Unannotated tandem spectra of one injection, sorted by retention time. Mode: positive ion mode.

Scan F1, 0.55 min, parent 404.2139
peak_list = {216.099: 100, 129.066: 69, 242.113: 40, 188.102: 30, 158.092: 22, 186.086: 21, 171.075: 20, 141.066: 19, 223.105: 19, 240.133: 18, 172.073: 18, 269.117: 17, 127.050: 17, 189.123: 17, 287.136: 16, 268.123: 16, 181.059: 15, 199.070: 15}

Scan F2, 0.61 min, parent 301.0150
peak_list = {186.089: 100, 185.082: 70, 221.059: 68, 108.069: 29, 204.032: 18, 223.055: 16, 187.092: 15, 187.144: 14, 219.042: 10, 169.062: 9, 107.060: 9, 222.061: 6, 159.078: 6, 206.028: 5, 142.124: 5, 184.072: 5}

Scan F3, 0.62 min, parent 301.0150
peak_list = {186.090: 100, 221.058: 47, 185.083: 45, 108.069: 23, 223.055: 19, 204.033: 17, 187.143: 13, 107.061: 12, 187.093: 11, 169.063: 9, 219.045: 7, 222.061: 7, 159.079: 6, 170.070: 5, 206.027: 5, 168.057: 4}

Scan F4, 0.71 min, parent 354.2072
peak_list = {136.076: 100, 129.104: 52, 183.146: 28, 137.080: 26, 147.044: 24, 119.049: 23, 181.101: 19, 239.154: 18, 210.159: 17, 138.127: 16, 240.136: 16, 193.138: 14, 128.081: 13, 309.235: 13, 294.181: 13, 320.201: 13, 275.112: 13, 141.076: 12}

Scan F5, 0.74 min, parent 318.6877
peak_list = {136.075: 100, 129.102: 71, 124.040: 51, 221.060: 47, 185.082: 36, 239.148: 34, 237.122: 28, 158.094: 27, 147.043: 26, 141.064: 21, 240.138: 21, 187.095: 20, 139.084: 20, 110.069: 18, 128.109: 17, 301.114: 16, 132.105: 16, 224.175: 16}

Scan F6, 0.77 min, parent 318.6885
peak_list = {136.076: 100, 129.103: 79, 124.039: 56, 119.050: 48, 158.092: 47, 240.132: 45, 221.057: 40, 186.089: 39, 91.057: 36, 147.047: 34, 239.152: 29, 141.065: 28, 143.115: 28, 183.153: 27, 158.116: 25, 110.071: 23, 159.094: 21, 116.070: 19}

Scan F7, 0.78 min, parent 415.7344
peak_list = {185.166: 100, 213.163: 42, 129.101: 33, 110.070: 28, 157.095: 27, 221.059: 23, 226.118: 20, 363.193: 19, 237.139: 19, 209.142: 19, 141.102: 18, 238.117: 18, 169.095: 18, 209.100: 18, 185.091: 16, 245.134: 15, 157.126: 15, 200.134: 15}

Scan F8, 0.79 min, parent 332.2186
peak_list = {185.166: 100, 213.160: 28, 186.166: 20, 215.140: 17, 200.123: 15, 246.889: 15, 102.057: 13, 313.894: 13, 176.037: 13, 148.089: 13, 177.107: 12, 107.066: 12, 138.127: 12, 194.073: 12, 213.049: 12, 123.090: 12, 187.141: 12, 292.185: 12}

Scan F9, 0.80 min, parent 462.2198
peak_list = {203.067: 100, 260.089: 55, 157.060: 29, 175.070: 26, 221.057: 25, 143.117: 20, 171.115: 19, 173.058: 17, 203.137: 17, 204.071: 15, 240.136: 14, 145.059: 13, 237.051: 12, 327.166: 12, 95.086: 11, 355.187: 11, 223.964: 10, 136.090: 9}

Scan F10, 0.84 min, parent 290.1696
peak_list = {131.082: 100, 115.962: 45, 203.135: 28, 133.967: 26, 143.116: 24, 227.961: 24, 132.103: 22, 228.182: 21, 136.074: 21, 262.130: 18, 214.086: 18, 157.115: 17, 173.126: 17, 186.088: 17, 283.313: 15, 282.190: 15, 230.076: 15, 170.986: 15}

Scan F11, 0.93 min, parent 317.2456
peak_list = {136.076: 100, 129.103: 97, 124.040: 55, 119.051: 47, 158.092: 33, 186.089: 29, 132.103: 28, 141.065: 27, 240.137: 24, 113.069: 23, 147.045: 23, 283.128: 19, 237.123: 19, 222.123: 15, 137.081: 15, 158.121: 15, 116.073: 14, 139.087: 14}

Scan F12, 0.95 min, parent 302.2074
peak_list = {186.089: 100, 221.058: 57, 185.082: 56, 108.070: 34, 204.032: 25, 222.062: 14, 203.138: 14, 185.165: 12, 170.069: 11, 110.071: 11, 187.093: 11, 169.063: 11, 223.056: 9, 159.114: 8, 206.031: 8, 129.098: 6, 107.061: 6, 238.117: 6}

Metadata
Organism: Homo sapiens
MS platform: maXis
Study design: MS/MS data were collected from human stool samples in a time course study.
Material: stool
Method: maXis instrument, MS/MS
Dataset: Human Stool Study from Human Stool
